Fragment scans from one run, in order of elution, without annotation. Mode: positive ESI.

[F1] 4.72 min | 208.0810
> 25 % at m/z 84.9606.
≤ 25 % at m/z 150.0293 165.0688 192.0773 193.0892 193.1035 194.0951.

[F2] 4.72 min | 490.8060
> 25 % at m/z 182.1166 282.7350 285.0533 314.2202 345.1565 383.3410 404.1146 428.2385 433.2153 474.0990.

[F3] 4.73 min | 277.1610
> 25 % at m/z 95.0255 177.1027.
≤ 25 % at m/z 96.0315 113.0392 133.9137 178.1063 187.1131 195.1113 195.1588 201.0482.

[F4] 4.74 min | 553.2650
> 25 % at m/z 125.1016 213.1252 215.1795 265.1235 289.1350 378.1669 419.7969 445.1459 451.0583 536.2186.

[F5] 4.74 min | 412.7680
> 25 % at m/z 114.0921 196.1772.
≤ 25 % at m/z 115.0902 228.1620 228.1767 244.2006 263.1075 275.2029 355.2738 378.2776.

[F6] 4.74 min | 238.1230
> 25 % at m/z 156.0810.
≤ 25 % at m/z 79.0558 110.0054 113.0614 121.1128 129.0697 157.0835 181.0195 195.1046 222.1272.

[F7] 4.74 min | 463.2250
> 25 % at m/z 215.1197 349.1903 433.2430.
≤ 25 % at m/z 117.0677 318.1480 340.6558 350.1767 350.1865 370.1644 387.6667.

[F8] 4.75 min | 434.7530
> 25 % at m/z 255.0664 322.2471.
≤ 25 % at m/z 131.0527 138.1264 201.0573 265.0539 338.2534 359.1266 394.0896 399.2766.

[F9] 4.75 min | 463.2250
> 25 % at m/z 349.1887.
≤ 25 % at m/z 180.1100 224.1246 335.1388 350.1953 402.2118 433.2360 433.2629 434.2353 443.7413.

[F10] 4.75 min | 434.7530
> 25 % at m/z 322.2509 323.2289.
≤ 25 % at m/z 201.0497 209.1650 210.1602 212.1819 217.0829 240.1573 307.2076 361.0764.

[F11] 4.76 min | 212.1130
> 25 % at m/z 95.0858 130.1236 196.1118.
≤ 25 % at m/z 55.0599 67.0566 83.0843 195.1029 196.1212 197.1173 197.1305.

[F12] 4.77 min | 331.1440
> 25 % at m/z 273.1712.
≤ 25 % at m/z 72.0489 186.8981 211.1382 216.1357 231.0423 259.1538 287.1421 314.1267 314.2482.

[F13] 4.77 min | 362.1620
> 25 % at m/z 112.1108 127.0895 168.0787 220.1064 220.1526 243.1551 280.1468 280.1670 305.1283 305.1406.

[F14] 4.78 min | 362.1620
> 25 % at m/z 114.0904 148.9392 185.1408 210.1439 223.1435 261.1209 263.1289 303.2107 323.2612 345.1725.

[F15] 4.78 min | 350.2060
> 25 % at m/z 107.0876 112.1142 233.1614 252.1335 267.1898 332.2057 333.2047 334.1964.
≤ 25 % at m/z 89.0646 131.0821.

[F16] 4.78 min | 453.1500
> 25 % at m/z 128.1054 211.1395 227.1161 265.1756 284.0799 303.2481 305.1578 315.2379 318.1847 354.2399.

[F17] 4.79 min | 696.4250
> 25 % at m/z 89.0637 131.0697 133.0852 133.0906 177.1157 680.4325.
≤ 25 % at m/z 177.1072 221.1447 679.4096 679.4280.

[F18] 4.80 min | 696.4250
> 25 % at m/z 89.0606 133.0880 177.1136 679.4052.
≤ 25 % at m/z 221.1447 265.1674 654.3452 679.4327 680.4214 696.4314.

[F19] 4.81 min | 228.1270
> 25 % at m/z 100.0758 111.0448 182.1530.
≤ 25 % at m/z 83.0488 83.0877 100.9357 110.0578 119.0731 128.0697 146.0739.

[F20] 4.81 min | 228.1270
> 25 % at m/z 100.0766 111.0445 182.1547.
≤ 25 % at m/z 82.0629 82.0726 83.0856 101.0797 119.0735 128.0706 185.1174.

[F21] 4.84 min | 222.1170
> 25 % at m/z 140.0725.
≤ 25 % at m/z 80.0472 80.0515 83.0883 92.0583 97.9763 98.0967 122.0555 123.0179 140.9598.

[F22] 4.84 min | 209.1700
> 25 % at m/z 127.1231.
≤ 25 % at m/z 55.0577 83.0880 100.0769 107.0851 126.9941 128.1258 128.1376 145.1046 194.1005.

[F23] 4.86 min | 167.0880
> 25 % at m/z 80.0504 84.9607 91.0540 95.0607.
≤ 25 % at m/z 67.0416 82.0524 82.0588 93.0599 94.0657 139.1252.

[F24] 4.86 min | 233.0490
> 25 % at m/z 69.0440 151.1237.
≤ 25 % at m/z 70.0450 83.0856 83.0936 141.0751 144.0892 152.1240 159.1153 175.0787.

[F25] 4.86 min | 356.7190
> 25 % at m/z 114.0919 148.1203.
≤ 25 % at m/z 100.1196 126.1330 155.1347 196.1693 210.1440 254.2140 255.2184 286.1134.

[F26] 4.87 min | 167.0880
> 25 % at m/z 80.0508 82.0545 82.0670 84.9613 94.0727.
≤ 25 % at m/z 91.0549 94.0674 95.0619 95.0692 96.0721.

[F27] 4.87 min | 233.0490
> 25 % at m/z 69.0453 151.1225.
≤ 25 % at m/z 83.0866 83.0943 119.0899 128.0683 145.1061 151.1015 151.1353 152.1241.

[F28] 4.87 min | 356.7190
> 25 % at m/z 114.0958 254.2071.
≤ 25 % at m/z 114.0874 141.1173 155.1240 196.1713 210.1504 211.1583 213.2003 276.1646.

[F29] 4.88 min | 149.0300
> 25 % at m/z 77.0369 77.0427 105.0336.
≤ 25 % at m/z 78.0522 79.0614 83.0559 106.0391 131.0748.

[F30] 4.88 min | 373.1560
> 25 % at m/z 98.0979 114.0945 136.0811 149.0998 164.0789 174.1017 234.1116 244.1666 273.1557 311.1732.

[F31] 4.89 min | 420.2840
> 25 % at m/z 112.1130 149.0267 229.1777 295.0117 363.0636.
≤ 25 % at m/z 149.0170 207.0702 243.0498 335.2420 338.1267.

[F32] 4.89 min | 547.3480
> 25 % at m/z 133.0868 149.0269 217.1291 293.1473 434.2937 443.0752 450.8300 460.2238 491.8362 502.2147.

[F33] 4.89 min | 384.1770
> 25 % at m/z 100.1144 133.0668 219.1520 237.0603 240.9334 243.0854 274.1219 281.1392 342.1959 369.1940.

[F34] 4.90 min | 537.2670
> 25 % at m/z 537.2722.
≤ 25 % at m/z 100.1236 224.0323 234.0980 381.2375 428.7642 462.8071 464.8375 465.3440 492.3676.

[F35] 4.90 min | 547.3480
> 25 % at m/z 133.0873 195.1366 269.1070 281.1725 410.0407 411.8039 431.1084 433.0963 444.1306 539.2229.

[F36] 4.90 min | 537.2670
> 25 % at m/z 201.0733 219.1039 233.1099 268.1086 303.0739 327.0435 376.2282 408.1226 432.2595 519.2930.

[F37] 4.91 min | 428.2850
> 25 % at m/z 114.0913 114.0976 210.1472.
≤ 25 % at m/z 100.1138 166.1219 166.1310 228.1715 266.2210 279.2060 409.7143.

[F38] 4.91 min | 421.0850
> 25 % at m/z 149.0286 207.0660 229.0471.
≤ 25 % at m/z 99.0525 100.0861 149.0208 217.1196 230.0606 258.1578 304.1017.

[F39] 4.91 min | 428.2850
> 25 % at m/z 114.0917 166.1240 210.1462 210.1563 266.2141.
≤ 25 % at m/z 211.1539 227.1778 283.2379 300.2654 327.1657.

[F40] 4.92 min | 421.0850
> 25 % at m/z 149.0253 207.0658 229.0465.
≤ 25 % at m/z 156.1062 169.0451 171.0088 179.0352 317.0626 344.1426 364.0848.

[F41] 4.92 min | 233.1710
> 25 % at m/z 69.0453 151.1237.
≤ 25 % at m/z 83.0856 152.1273 152.1340.

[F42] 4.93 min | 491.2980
> 25 % at m/z 112.1151 263.9695 276.9458 320.2668 337.2390 371.6908 377.1719 427.2930 435.7869 474.2792.

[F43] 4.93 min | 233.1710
> 25 % at m/z 69.0453 151.1235.
≤ 25 % at m/z 152.1279.

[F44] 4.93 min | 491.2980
> 25 % at m/z 86.0923 105.0351 112.1134 268.2456 301.1920 389.2585 394.2585 427.2956 429.2700 435.7739.

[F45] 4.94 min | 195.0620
> 25 % at m/z 92.0482 92.0541.
≤ 25 % at m/z 65.0413 67.9367 77.0409 107.0881 165.0791 167.0728 180.0797 181.0910.

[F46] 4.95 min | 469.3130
> 25 % at m/z 114.0915 268.2148 276.7291 324.7591 469.3103.
≤ 25 % at m/z 81.0805 227.1747 275.1974 284.2207 436.3369.

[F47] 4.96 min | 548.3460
> 25 % at m/z 89.0596 99.0822 133.0875.
≤ 25 % at m/z 89.0663 143.1131 176.1082 177.1146 221.1351 531.3453 531.3653.

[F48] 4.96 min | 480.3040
> 25 % at m/z 114.0938 340.6776 351.2613 351.7477 352.2497 407.7949 408.2911 408.8051 423.1999 480.2986.

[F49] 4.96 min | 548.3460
> 25 % at m/z 89.0584 133.0872 187.1373 531.3417.
≤ 25 % at m/z 89.0660 221.1428 277.2025 402.1868 403.1823 407.0572.

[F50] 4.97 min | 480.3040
> 25 % at m/z 301.2219 335.7500 351.2669 351.7553 352.2397 365.1580 401.1716 407.7874 408.2820 408.2993.

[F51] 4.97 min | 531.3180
> 25 % at m/z 89.0619 99.0821 133.0860 133.0966.
≤ 25 % at m/z 151.0994 239.1472 337.0108 389.8255 488.3142 522.2980.

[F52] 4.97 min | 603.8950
> 25 % at m/z 411.2224 421.1275 443.2815 455.1892 457.6589 473.9923 538.2596 548.3738 576.3679 587.2805.

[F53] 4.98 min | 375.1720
> 25 % at m/z 317.1953.
≤ 25 % at m/z 125.0995 194.0816 194.0919 201.1402 239.1087 259.1396 286.0608 318.1975 332.1810.

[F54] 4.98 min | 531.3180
> 25 % at m/z 89.0593 133.0870 177.1142.
≤ 25 % at m/z 89.0669 99.0755 143.1051 195.1232 283.1751 458.8282 513.2535.

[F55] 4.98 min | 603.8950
> 25 % at m/z 250.1715 333.1264 371.1308 388.7831 511.7161 516.7198 551.2823 574.3519 581.7866 587.2366.

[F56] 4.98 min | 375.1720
> 25 % at m/z 317.1961.
≤ 25 % at m/z 175.0971 259.1369 259.1490 265.1049 286.1538 304.1868 339.0847 357.2102 358.2287.

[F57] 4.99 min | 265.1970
> 25 % at m/z 83.0615 100.1142 112.1098 112.1183 149.0259 165.1522 166.1232 183.1524.
≤ 25 % at m/z 183.1593 248.1511.

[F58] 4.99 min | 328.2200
> 25 % at m/z 254.2159.
≤ 25 % at m/z 71.0150 133.1012 154.1213 172.1316 172.1389 173.1372 179.1102 246.1740 272.1775.

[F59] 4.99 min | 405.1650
> 25 % at m/z 365.1952.
≤ 25 % at m/z 307.1543 347.1844 361.1637 387.1846.

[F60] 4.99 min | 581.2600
> 25 % at m/z 112.1115 227.1795 239.1382 267.1754 321.1765 335.2256 453.3497 510.4109 523.2704 551.3514.

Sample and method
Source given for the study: cover crops
Preparation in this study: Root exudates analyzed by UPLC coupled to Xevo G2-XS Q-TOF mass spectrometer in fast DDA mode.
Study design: Root exudates of about 19 cover crop species were profiled by untapped LC-MS/MS in data-dependent acquisition mode. Each species has about three replicates, alongside pooled QC and blank samples. The design supports comparing exudate profiles between species.
Material: root exudate
Dataset: CoverCrop RootExudates LCMS/MS DDA
